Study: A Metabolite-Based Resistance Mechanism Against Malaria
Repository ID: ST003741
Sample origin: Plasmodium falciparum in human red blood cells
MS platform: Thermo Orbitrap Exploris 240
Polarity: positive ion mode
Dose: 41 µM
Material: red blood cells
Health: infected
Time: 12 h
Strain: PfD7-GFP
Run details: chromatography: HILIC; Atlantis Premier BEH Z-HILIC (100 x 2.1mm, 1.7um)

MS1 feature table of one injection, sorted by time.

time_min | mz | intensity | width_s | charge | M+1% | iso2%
13.79 | 757.351 | 4.3e5 | 6 | - | - | -
13.79 | 796.789 | 1.6e5 | 6 | - | - | -
13.79 | 843.891 | 1.2e5 | 10 | - | - | -
13.79 | 847.109 | 1.2e5 | 13 | - | - | -
13.79 | 888.233 | 1.0e5 | 13 | - | - | -
13.79 | 892.879 | 1.0e5 | 18 | - | - | -
13.79 | 838.553 | 8.1e4 | 6 | - | - | -
13.79 | 857.667 | 7.7e4 | 6 | 2 | 129 | -
13.79 | 840.165 | 6.9e4 | 11 | - | - | -
13.79 | 177.061 | 6.7e4 | 8 | - | - | -
13.80 | 843.611 | 2.2e5 | 8 | - | - | -
13.80 | 896.644 | 1.6e5 | 12 | - | - | -
13.82 | 721.431 | 1.4e5 | 13 | - | - | -
13.82 | 891.295 | 8.0e4 | 7 | - | - | -
13.82 | 839.224 | 7.7e4 | 12 | - | - | -
13.82 | 892.939 | 7.6e4 | 7 | - | - | -
13.83 | 812.951 | 6.8e4 | 8 | - | - | -
13.85 | 797.475 | 1.7e5 | 6 | - | - | -
13.85 | 796.105 | 8.6e4 | 11 | - | - | -
13.85 | 893.995 | 7.4e4 | 8 | - | - | -
13.85 | 797.579 | 7.0e4 | 7 | - | - | -
13.86 | 688.638 | 7.7e4 | 6 | - | - | -
13.88 | 850.502 | 1.1e5 | 26 | - | - | -
13.88 | 757.652 | 1.0e5 | 7 | - | - | -
13.88 | 721.049 | 7.6e4 | 9 | - | - | -
13.90 | 892.056 | 1.0e5 | 13 | - | - | -
13.90 | 839.553 | 7.9e4 | 8 | - | - | -
13.91 | 347.167 | 1.1e5 | 7 | - | - | -
13.91 | 798.316 | 1.1e5 | 19 | - | - | -
13.91 | 802.313 | 9.6e4 | 13 | - | - | -
13.93 | 838.943 | 1.0e5 | 26 | - | - | -
13.93 | 838.220 | 9.6e4 | 19 | - | - | -
13.93 | 891.822 | 8.4e4 | 8 | - | - | -
13.94 | 842.499 | 1.6e5 | 18 | - | - | -
13.94 | 894.053 | 1.0e5 | 9 | - | - | -
13.94 | 840.167 | 1.0e5 | 6 | - | - | -
13.94 | 799.633 | 8.7e4 | 11 | - | - | -
13.94 | 839.498 | 8.3e4 | 12 | - | - | -
13.94 | 847.054 | 8.1e4 | 6 | - | - | -
13.94 | 688.502 | 7.9e4 | 13 | - | - | -
13.94 | 798.053 | 7.9e4 | 23 | - | - | -
13.94 | 890.175 | 7.7e4 | 6 | - | - | -
13.94 | 844.275 | 7.6e4 | 17 | - | - | -
13.96 | 335.192 | 2.7e5 | 6 | - | - | -
13.96 | 206.055 | 1.6e5 | 59 | - | - | -
13.96 | 840.889 | 1.2e5 | 16 | - | - | -
13.96 | 849.108 | 8.9e4 | 17 | - | - | -
13.96 | 890.057 | 7.9e4 | 18 | - | - | -
13.96 | 839.333 | 7.6e4 | 6 | - | - | -
13.97 | 798.158 | 1.3e5 | 7 | - | - | -
13.97 | 846.609 | 9.6e4 | 27 | - | - | -
13.97 | 374.301 | 9.4e4 | 40 | - | - | -
13.97 | 890.294 | 8.3e4 | 6 | - | - | -
13.97 | 896.879 | 8.2e4 | 14 | - | - | -
13.97 | 885.576 | 7.9e4 | 9 | - | - | -
13.97 | 802.210 | 7.7e4 | 8 | - | - | -
13.97 | 854.273 | 6.6e4 | 9 | - | - | -
13.99 | 843.778 | 2.2e5 | 16 | - | - | -
13.99 | 798.104 | 1.5e5 | 16 | - | - | -
13.99 | 891.704 | 1.1e5 | 11 | - | - | -
13.99 | 797.737 | 8.5e4 | 16 | - | - | -
13.99 | 838.497 | 8.0e4 | 6 | - | - | -
13.99 | 839.054 | 7.8e4 | 9 | - | - | -
13.99 | 795.367 | 7.5e4 | 13 | - | - | -
13.99 | 845.606 | 6.9e4 | 7 | - | - | -
14.00 | 800.101 | 1.5e5 | 19 | - | - | -
14.00 | 805.582 | 1.3e5 | 11 | - | - | -
14.00 | 887.349 | 1.2e5 | 8 | - | - | -
14.00 | 798.000 | 1.1e5 | 14 | - | - | -
14.00 | 837.886 | 9.5e4 | 12 | - | - | -
14.00 | 795.211 | 9.4e4 | 7 | - | - | -
14.00 | 840.109 | 8.4e4 | 10 | - | - | -
14.00 | 756.450 | 8.4e4 | 6 | - | - | -
14.00 | 888.115 | 7.9e4 | 9 | - | - | -
14.00 | 813.162 | 7.8e4 | 11 | - | - | -
14.00 | 799.890 | 7.6e4 | 10 | - | - | -
14.00 | 794.050 | 7.4e4 | 6 | - | - | -
14.00 | 800.472 | 7.2e4 | 8 | - | - | -
14.00 | 309.165 | 6.7e4 | 7 | - | - | -
14.02 | 324.059 | 2.6e5 | 7 | - | - | -
14.02 | 844.440 | 1.9e5 | 4 | - | - | -
14.02 | 723.288 | 1.3e5 | 12 | - | - | -
14.02 | 887.938 | 1.3e5 | 6 | - | - | -
14.02 | 797.895 | 1.0e5 | 6 | - | - | -
14.02 | 469.049 | 1.0e5 | 7 | - | - | -
14.02 | 346.041 | 9.3e4 | 6 | - | - | -
14.02 | 813.216 | 7.7e4 | 13 | - | - | -
14.02 | 887.173 | 7.0e4 | 18 | - | - | -
14.03 | 800.049 | 1.4e5 | 15 | - | - | -
14.03 | 858.391 | 6.6e4 | 7 | - | - | -
14.05 | 840.277 | 3.0e5 | 5 | - | - | -
14.05 | 799.212 | 2.2e5 | 8 | - | - | -
14.05 | 759.502 | 2.0e5 | 4 | - | - | -
14.05 | 892.879 | 1.4e5 | 8 | 1 | 63 | -
14.05 | 896.349 | 1.2e5 | 9 | - | - | -
14.05 | 839.221 | 1.1e5 | 9 | - | - | -
14.05 | 842.777 | 1.0e5 | 21 | - | - | -
14.05 | 886.409 | 9.7e4 | 9 | - | - | -
14.05 | 890.056 | 9.0e4 | 4 | - | - | -
14.05 | 798.632 | 7.9e4 | 6 | - | - | -
14.05 | 800.262 | 7.8e4 | 12 | - | - | -
14.05 | 836.440 | 7.7e4 | 7 | - | - | -
14.06 | 759.602 | 1.5e5 | 7 | - | - | -
14.06 | 892.117 | 1.4e5 | 19 | - | - | -
14.06 | 842.056 | 1.2e5 | 18 | 3 | 131 | -
14.06 | 891.528 | 1.2e5 | 11 | - | - | -
14.06 | 891.881 | 1.2e5 | 20 | - | - | -
14.06 | 850.393 | 1.1e5 | 9 | - | - | -
14.06 | 800.157 | 1.1e5 | 9 | - | - | -
14.06 | 844.718 | 9.5e4 | 16 | - | - | -
14.06 | 885.521 | 9.1e4 | 12 | - | - | -
14.06 | 844.001 | 8.0e4 | 6 | - | - | -
14.06 | 793.945 | 7.8e4 | 17 | - | - | -
14.06 | 888.939 | 7.4e4 | 7 | - | - | -
14.08 | 841.944 | 1.5e5 | 6 | - | - | -
14.08 | 842.000 | 1.4e5 | 9 | - | - | -
14.08 | 896.173 | 1.3e5 | 5 | - | - | -
14.08 | 798.473 | 1.1e5 | 10 | - | - | -
14.08 | 798.421 | 9.4e4 | 12 | - | - | -
14.08 | 805.687 | 7.6e4 | 8 | - | - | -
14.08 | 794.577 | 7.1e4 | 11 | - | - | -
14.10 | 757.502 | 3.7e5 | 16 | - | - | -
14.10 | 838.110 | 1.5e5 | 9 | - | - | -
14.10 | 842.667 | 1.3e5 | 6 | - | - | -
14.10 | 796.473 | 1.3e5 | 29 | - | - | -
14.10 | 797.581 | 1.3e5 | 24 | - | - | -
14.10 | 887.234 | 1.2e5 | 7 | - | - | -
14.10 | 802.102 | 1.1e5 | 6 | - | - | -
14.10 | 842.110 | 1.0e5 | 19 | - | - | -
14.10 | 886.351 | 1.0e5 | 9 | - | - | -
14.10 | 850.111 | 7.8e4 | 11 | 3 | 116 | -
14.10 | 893.820 | 7.2e4 | 8 | - | - | -
14.10 | 890.233 | 7.1e4 | 6 | - | - | -
14.10 | 847.108 | 6.7e4 | 9 | - | - | -
14.11 | 891.998 | 9.8e4 | 8 | - | - | -
14.11 | 887.939 | 8.8e4 | 16 | - | - | -
14.11 | 800.210 | 6.9e4 | 10 | - | - | -
14.13 | 794.630 | 1.3e5 | 7 | - | - | -
14.13 | 794.102 | 1.3e5 | 6 | - | - | -
14.13 | 723.239 | 1.2e5 | 13 | - | - | -
14.13 | 759.201 | 1.1e5 | 21 | - | - | -
14.13 | 760.098 | 1.0e5 | 9 | - | - | -
14.13 | 843.945 | 9.8e4 | 23 | - | - | -
14.13 | 794.735 | 8.1e4 | 17 | - | - | -
14.13 | 630.070 | 7.7e4 | 7 | - | - | -
14.13 | 890.175 | 7.0e4 | 8 | - | - | -
14.13 | 842.832 | 6.9e4 | 14 | - | - | -
14.14 | 757.653 | 1.7e5 | 7 | 2 | 47 | -
14.14 | 891.587 | 1.3e5 | 15 | - | - | -
14.14 | 802.209 | 1.2e5 | 9 | - | - | -
14.14 | 796.737 | 1.1e5 | 13 | - | - | -
14.14 | 838.162 | 8.9e4 | 15 | - | - | -
14.14 | 837.163 | 7.4e4 | 8 | - | - | -
14.14 | 892.820 | 6.7e4 | 11 | - | - | -
14.16 | 608.088 | 3.7e5 | 9 | 1 | 21 | -
14.16 | 894.232 | 1.4e5 | 20 | - | - | -
14.16 | 892.997 | 1.3e5 | 13 | - | - | -
14.16 | 799.892 | 1.1e5 | 6 | - | - | -
14.16 | 798.053 | 1.1e5 | 8 | - | - | -
14.16 | 723.336 | 1.1e5 | 11 | - | - | -
14.16 | 892.352 | 1.0e5 | 6 | - | - | -
14.16 | 843.056 | 9.7e4 | 13 | - | - | -
14.16 | 894.290 | 9.5e4 | 18 | - | - | -
14.16 | 840.832 | 9.1e4 | 9 | - | - | -
14.16 | 887.583 | 8.4e4 | 6 | - | - | -
14.16 | 793.158 | 6.8e4 | 6 | - | - | -
14.16 | 758.200 | 6.7e4 | 12 | - | - | -
14.17 | 758.299 | 9.1e4 | 6 | - | - | -
14.17 | 887.997 | 8.8e4 | 17 | - | - | -
14.17 | 805.635 | 8.3e4 | 7 | - | - | -
14.17 | 756.651 | 7.2e4 | 7 | - | - | -
14.19 | 319.161 | 2.5e5 | 7 | - | - | -
14.19 | 892.175 | 1.8e5 | 10 | - | - | -
14.19 | 721.478 | 8.3e4 | 14 | - | - | -
14.19 | 793.838 | 7.8e4 | 7 | - | - | -
14.19 | 889.413 | 7.0e4 | 8 | - | - | -
14.20 | 199.180 | 1.4e5 | 364 | - | - | -
14.20 | 839.334 | 1.1e5 | 6 | - | - | -
14.20 | 858.114 | 9.2e4 | 11 | 3 | 89 | -
14.20 | 885.409 | 6.8e4 | 10 | - | - | -
14.22 | 757.001 | 1.4e5 | 23 | - | - | -
14.22 | 843.275 | 9.9e4 | 20 | - | - | -
14.22 | 888.823 | 8.6e4 | 8 | - | - | -
14.22 | 887.822 | 7.2e4 | 12 | - | - | -
14.23 | 842.167 | 1.3e5 | 20 | - | - | -
14.23 | 802.260 | 1.2e5 | 13 | - | - | -
14.23 | 892.293 | 1.0e5 | 29 | - | - | -
14.23 | 858.339 | 9.9e4 | 19 | - | - | -
14.23 | 837.276 | 9.1e4 | 10 | - | - | -
14.23 | 839.499 | 7.0e4 | 11 | - | - | -
14.25 | 858.169 | 1.3e5 | 6 | - | - | -
14.25 | 796.052 | 1.2e5 | 38 | - | - | -
14.25 | 891.646 | 1.1e5 | 35 | - | - | -
14.25 | 896.820 | 9.0e4 | 19 | - | - | -
14.25 | 837.330 | 8.4e4 | 22 | - | - | -
14.25 | 839.442 | 7.5e4 | 18 | - | - | -
14.27 | 837.942 | 1.4e5 | 15 | - | - | -
14.27 | 888.350 | 1.4e5 | 9 | - | - | -
14.27 | 894.468 | 1.3e5 | 5 | - | - | -
14.27 | 846.608 | 1.3e5 | 7 | - | - | -
